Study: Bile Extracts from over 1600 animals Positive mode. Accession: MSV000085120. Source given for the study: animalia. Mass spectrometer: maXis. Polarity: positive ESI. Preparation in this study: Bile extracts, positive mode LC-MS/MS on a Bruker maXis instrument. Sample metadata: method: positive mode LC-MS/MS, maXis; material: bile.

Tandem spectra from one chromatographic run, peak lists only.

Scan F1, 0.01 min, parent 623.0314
strong (>30%): 540.006 623.033 477.987 558.015
medium (5-30%): 475.995 393.969 455.989 413.979 331.952 541.011 415.973 351.958 457.984 289.942 353.955 478.978 287.947
weak (<5%): 290.928 291.941 373.961 329.961 311.946 333.949 559.023 292.928 269.934 395.962 352.951

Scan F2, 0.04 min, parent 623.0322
strong (>30%): 540.007 623.031 477.988 558.015
medium (5-30%): 393.970 475.994 455.988 415.973 413.976 541.011 331.953 351.955 457.986 289.943 353.953
weak (<5%): 352.948 269.935 391.972 329.959 373.964 478.988 125.989 411.979 395.963 333.952 245.937 349.958 290.927

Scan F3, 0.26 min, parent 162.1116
strong (>30%): 102.088 103.037 162.109
medium (5-30%): 103.014 147.095 130.068 119.075 103.085 104.101
weak (<5%): 136.074 147.061 141.025 113.020

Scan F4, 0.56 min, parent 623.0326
strong (>30%): 540.007 623.034 477.990 558.017
medium (5-30%): 475.993 393.970 455.988 415.971 413.977 541.007 331.950 351.959 478.993 457.978 289.941
weak (<5%): 333.949 287.949 353.951 352.941 329.955 269.938 311.946 291.940 290.927 395.964 416.957

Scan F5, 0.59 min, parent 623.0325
strong (>30%): 540.006 623.032 477.987 558.015
medium (5-30%): 475.995 393.970 455.988 413.976 331.954 415.972 541.013 351.959 289.941 457.983 478.980
weak (<5%): 559.021 287.948 353.956 329.958 125.990 395.962 290.925 391.975 269.936 416.963 373.968 291.939 309.954

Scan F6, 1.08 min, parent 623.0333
strong (>30%): 623.032 540.006 477.989 558.017
medium (5-30%): 393.970 475.996 455.990 415.973 413.976 541.009 331.955 351.960 457.984 352.949 353.957 269.935 289.944 478.991 373.962 391.976 291.941
weak (<5%): 290.930 311.950 333.949 287.943 395.964 204.974 245.936

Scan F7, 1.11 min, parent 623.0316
strong (>30%): 540.007 623.032 477.990 558.017
medium (5-30%): 475.992 393.968 455.986 413.976 415.970 331.950 541.011 351.960 457.986 289.945 395.966 333.946
weak (<5%): 269.940 290.930 478.992 391.978 291.938 373.962 353.954 287.945 245.938 311.948 559.023 329.959

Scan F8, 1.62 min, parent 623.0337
strong (>30%): 540.007 623.033 477.988 558.017
medium (5-30%): 475.996 393.971 455.990 331.955 415.971 413.976 541.005 351.957 289.940 457.984 478.990 274.934 287.947 333.949
weak (<5%): 290.927 395.970 373.963 391.979 353.954 411.985 269.938 125.991 349.967 291.938

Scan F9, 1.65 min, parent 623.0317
strong (>30%): 540.007 623.033 477.988 558.015
medium (5-30%): 393.971 475.992 455.991 413.977 415.974 331.955 541.008 289.945 351.961 457.980 353.953
weak (<5%): 559.008 478.987 287.943 269.938 395.964 290.929 373.960 309.950 247.934 333.949 411.983 329.958 311.943

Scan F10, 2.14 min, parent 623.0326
strong (>30%): 540.006 623.032 477.989
medium (5-30%): 558.017 475.995 393.969 455.988 413.978 415.973 541.011 331.950 351.957 289.941 457.982 478.982 291.935 287.948 353.954
weak (<5%): 395.966 290.920 559.019 311.949 125.990 245.936 602.017 373.961 247.934 475.931

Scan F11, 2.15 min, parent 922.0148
strong (>30%): 922.012
weak (<5%): 789.983 677.946 301.133 194.007 816.997 486.893

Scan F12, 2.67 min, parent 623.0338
strong (>30%): 540.006 623.032 477.988 558.019
medium (5-30%): 475.995 393.968 455.984 413.977 415.973 541.010 331.951 351.960 457.980 559.023 353.955 290.927 329.953 289.934
weak (<5%): 291.941 287.947 373.962 269.936 204.974 395.964 125.990 247.931 416.952 478.989

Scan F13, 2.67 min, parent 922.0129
strong (>30%): 922.016 301.072
medium (5-30%): 302.076 303.068
weak (<5%): 300.940 622.036 279.093 790.020 342.073 789.904 279.066 677.977 598.870 728.826

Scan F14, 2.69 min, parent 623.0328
strong (>30%): 540.006 623.031 477.991 558.017
medium (5-30%): 475.992 455.990 393.969 415.969 413.978 331.954 541.007 351.956 289.943 290.927 457.976 353.957 333.949 395.970 478.990
weak (<5%): 559.022 204.976 373.964 352.946 494.004 287.941 274.932

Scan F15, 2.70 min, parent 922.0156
strong (>30%): 922.017 301.072
medium (5-30%): 302.073
weak (<5%): 303.067 789.971 677.953 565.972 301.013 335.018 789.923 279.101 769.974 247.935 678.002

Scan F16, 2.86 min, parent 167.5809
strong (>30%): 163.064 149.053 155.067 103.052 132.022 162.054 161.053 162.035 154.068 161.024 150.058 148.054 163.031 155.019

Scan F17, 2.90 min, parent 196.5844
strong (>30%): 163.065 138.055 154.066 136.048 174.083
medium (5-30%): 130.079 176.075 194.120 162.067 155.052 110.059 146.018 177.984 177.080 135.037 156.032 173.066 112.079 141.132

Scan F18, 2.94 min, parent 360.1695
strong (>30%): 245.110 316.179 360.168
medium (5-30%): 317.187 204.066 231.094 246.108 317.167 203.062 342.166 314.173 270.201 286.095 229.075 205.083 230.064 286.127 183.118 254.083 296.085 314.115 339.213 171.088 333.265 185.083 285.128 343.169 195.103

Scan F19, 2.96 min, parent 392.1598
strong (>30%): 392.160
medium (5-30%): 374.149 348.167 289.097 334.154 116.069 375.153 299.126
weak (<5%): 262.072 314.147 349.165 271.090 335.155 346.154 316.144 290.097 374.077 263.082 230.050 281.111 330.146 275.080 390.133 203.094 300.130 149.026 130.082 328.169

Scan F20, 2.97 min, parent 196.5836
strong (>30%): 163.068 130.083 136.055 138.050 177.081 154.057 177.043
medium (5-30%): 161.060 174.081 175.054 175.021 131.094 135.040 180.027 153.079 124.113 161.030

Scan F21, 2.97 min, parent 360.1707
strong (>30%): 245.108 316.183 360.174
medium (5-30%): 204.072 317.190 317.161 246.107 203.062 314.171 286.093 231.095 205.060 217.109 316.090 249.125 317.125 339.219 204.045 299.125 269.127
weak (<5%): 314.107 316.123 337.216 99.097 187.067 252.084 236.024 186.117

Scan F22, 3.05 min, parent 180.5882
strong (>30%): 163.064 164.067 148.057 107.054 155.050 134.058 154.061 135.075 175.073
medium (5-30%): 161.107 159.963 136.078 162.054 153.136 146.012 116.946 135.045 136.034 136.098

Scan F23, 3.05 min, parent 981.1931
strong (>30%): 360.171
medium (5-30%): 316.181 361.174 317.182

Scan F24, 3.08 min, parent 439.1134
strong (>30%): 439.116
medium (5-30%): 421.100 422.106 305.087 421.058 263.088
weak (<5%): 245.075 247.051 305.013 240.076 210.065 271.073 422.053 247.032 339.224 422.175 188.071 256.116 341.225 296.003 206.971

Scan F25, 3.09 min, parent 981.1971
strong (>30%): 360.172 316.179
medium (5-30%): 361.169 317.188 201.076
weak (<5%): 318.176 360.021 362.189 615.873 654.035

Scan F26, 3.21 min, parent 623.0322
strong (>30%): 540.006 623.033 477.989 558.018
medium (5-30%): 475.991 393.968 455.985 415.972 413.977 331.954 541.012 289.941 457.981 351.959 269.935 395.965
weak (<5%): 290.935 353.953 478.988 559.023 333.949 287.948 291.936 274.933 309.951 267.940 371.966 352.943

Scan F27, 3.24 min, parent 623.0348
strong (>30%): 540.008 623.034 477.989 558.018
medium (5-30%): 475.993 393.974 455.989 415.971 413.977 331.952 541.010 351.960 457.984 289.943 269.938 478.987 329.957 291.940 290.927 333.944
weak (<5%): 125.987 559.028 395.967 416.963 287.949 353.956 391.977 373.963

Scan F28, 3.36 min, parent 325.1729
strong (>30%): 164.069 136.072
medium (5-30%): 182.086 165.072 233.036 152.062 164.021 215.018
weak (<5%): 149.125 183.086 277.143 162.093 123.040 251.034 140.066 137.085 126.083 258.975 140.121 246.106 267.101 228.089 212.010 293.093

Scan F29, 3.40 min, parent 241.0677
strong (>30%): 216.076 172.085 198.066
medium (5-30%): 170.072 145.075 190.100 200.080 173.087
weak (<5%): 118.064 157.073 134.052 216.016 217.075 130.062 152.065 225.083 199.075 190.051 166.056 217.050

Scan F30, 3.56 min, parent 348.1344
strong (>30%): 348.131 346.118
medium (5-30%): 330.122 230.045 248.055 217.041 235.047 263.083 328.108 331.132 295.096 287.072
weak (<5%): 255.109 241.102 231.052 243.081 232.068 214.108 215.079 267.095 205.042 287.109 234.042 247.046 258.035 272.131 253.096 203.062

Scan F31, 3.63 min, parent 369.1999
strong (>30%): 208.095 166.085
medium (5-30%): 226.108 138.053 209.104 180.064 180.031 209.130 181.066 126.092 297.093 107.079 183.116 190.098 208.044 180.095 284.992 282.082 167.090 181.046 247.933 105.073 166.047 243.043 144.021
weak (<5%): 279.113 355.860 149.104

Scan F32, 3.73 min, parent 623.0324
strong (>30%): 540.007 623.032 477.990 558.019
medium (5-30%): 393.968 475.992 455.986 413.977 415.972 541.011 331.950 351.963 289.941 287.947 353.955 478.983 457.985 373.958
weak (<5%): 291.934 559.019 333.949 125.990 290.928 329.955 539.872 352.945 349.961 292.926

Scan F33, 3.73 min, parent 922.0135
strong (>30%): 922.014
weak (<5%): 789.974 677.978 400.107 654.147 677.871 588.241 791.000 168.050 537.227 576.265

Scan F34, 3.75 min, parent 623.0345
strong (>30%): 623.032 540.006 477.989 558.016
medium (5-30%): 475.993 393.971 455.988 413.976 541.012 415.969 351.959 331.954 289.942 333.952 457.975 287.946 329.954
weak (<5%): 478.993 291.937 309.948 125.990 245.936 269.934 373.965 416.959 353.956 354.945 248.981

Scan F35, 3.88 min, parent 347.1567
strong (>30%): 255.114
medium (5-30%): 227.116 256.111 210.092 227.083 241.093 301.119 240.090 212.098 283.105 268.083
weak (<5%): 199.118 257.123 242.101 228.123 273.128 224.073 228.085 266.078 237.090 187.095 238.086 213.103 225.044 226.070 199.083 214.080 239.091

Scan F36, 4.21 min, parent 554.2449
strong (>30%): 554.243
medium (5-30%): 536.238 552.219 477.313 520.271 537.262 229.164 148.002 518.184 537.218 518.221 462.210
weak (<5%): 475.264 519.220 203.178 502.259 282.097 546.209 201.165 423.148 350.153 219.156 341.250 273.131 500.240 285.083 373.054 229.118

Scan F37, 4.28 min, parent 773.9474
strong (>30%): 462.266 480.277 463.270
medium (5-30%): 498.288 337.252 481.280 516.299 499.290 464.268
weak (<5%): 338.253 482.277 517.303 319.243 500.291

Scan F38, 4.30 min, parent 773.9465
strong (>30%): 462.266 480.277 463.269
medium (5-30%): 498.287 337.253 481.281 516.298 499.290 464.266 338.255
weak (<5%): 482.275 319.243 517.300 500.286

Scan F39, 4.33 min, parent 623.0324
strong (>30%): 540.006 623.034 477.990 558.018
medium (5-30%): 475.995 393.969 455.988 413.977 415.973 331.953 541.012 351.960 289.944 457.982 478.989 353.953
weak (<5%): 290.929 373.965 559.018 269.936 333.944 311.948 291.942 395.960 329.960 391.977 287.946 204.974

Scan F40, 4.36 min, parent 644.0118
strong (>30%): 554.243
medium (5-30%): 555.254 572.242 555.217 644.013 554.081 554.128 556.249 107.081 573.234 397.315 114.028 191.105
weak (<5%): 231.191 271.190 309.121 111.112 609.256 194.072 219.178 534.713 583.202 609.305 309.207 213.162 468.200 253.205 471.311

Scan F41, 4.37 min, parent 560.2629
strong (>30%): 560.259
medium (5-30%): 524.244 558.245 506.231 367.230 185.128 337.260 385.245 293.219 554.260 160.103 215.141 397.095 557.255
weak (<5%): 242.008 196.096 443.278 254.136 281.062 558.324 544.351 425.280 522.186 161.137 363.085 415.178 321.225 453.237

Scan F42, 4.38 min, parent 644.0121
strong (>30%): 554.246
medium (5-30%): 572.249 555.263 556.242 355.262 462.279 187.143 397.299 337.246 554.158 415.321 379.315 253.166 413.306 466.300 431.312 253.190 252.161 283.163 121.099 627.233 215.171 120.093 355.139 554.112 429.296 341.244 555.143

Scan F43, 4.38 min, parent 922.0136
strong (>30%): 922.017
weak (<5%): 790.016 554.247 538.264 462.272 555.248 560.226 102.048 226.108 444.214 919.462 395.178 560.288 562.259 349.163 166.089 408.176 227.130 289.144 480.276 791.022 554.192

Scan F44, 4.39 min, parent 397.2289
strong (>30%): 208.095
medium (5-30%): 166.085 226.108 209.097 209.061
weak (<5%): 133.076 159.120 379.281 180.096 254.984 145.103 180.074 138.058 315.172 127.105 393.957 102.088 167.088 263.170 162.064 175.152

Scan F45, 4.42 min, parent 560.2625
strong (>30%): 560.266
medium (5-30%): 337.246 554.259 554.222 248.083 557.250 196.104 244.024 341.202 227.136
weak (<5%): 524.253 121.101 213.157 142.944 301.243 376.971 177.124 501.089 149.094 234.072 390.151 516.085 545.298 392.202 175.980 184.134 269.173 558.044

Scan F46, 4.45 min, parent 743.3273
strong (>30%): 337.114 383.155 351.129
medium (5-30%): 338.118 384.164 352.132
weak (<5%): 383.087 339.115

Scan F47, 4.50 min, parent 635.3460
strong (>30%): 459.308
medium (5-30%): 460.313 635.340 461.328
weak (<5%): 461.302 460.194 199.144 217.028 459.160 149.126

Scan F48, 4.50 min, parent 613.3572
strong (>30%): 401.305 365.283 402.308 383.297 559.328
medium (5-30%): 385.307 560.323 384.299 251.181 297.226 577.342 403.320 243.177 366.289 141.017 145.102 267.175 269.191 253.199 257.191 283.202 367.291 339.271 541.316 386.316 187.145 401.217 305.231

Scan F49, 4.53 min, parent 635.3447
strong (>30%): 459.306 461.321
medium (5-30%): 460.309 462.325 635.348 461.254
weak (<5%): 385.311 479.332 460.219 141.021 184.073 145.095 175.149 459.158 463.342 208.098 633.346 403.296 217.157 187.147

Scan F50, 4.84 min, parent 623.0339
strong (>30%): 540.007 623.031 477.990 558.018
medium (5-30%): 393.967 475.994 455.988 413.977 415.967 331.955 541.012 289.942 351.957 457.985 291.940 395.969 478.992 373.967
weak (<5%): 559.021 247.931 269.933 557.932 329.960 287.945 311.952 353.952 309.952 332.946

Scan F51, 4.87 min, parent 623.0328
strong (>30%): 540.007 623.032 477.991 558.018
medium (5-30%): 393.969 475.995 455.988 331.949 415.972 413.975 541.008 351.962 457.982 269.940 287.946 289.945 353.955 395.971 291.939 290.928
weak (<5%): 373.964 329.962 559.015 478.989 333.949 354.945 168.004 125.990
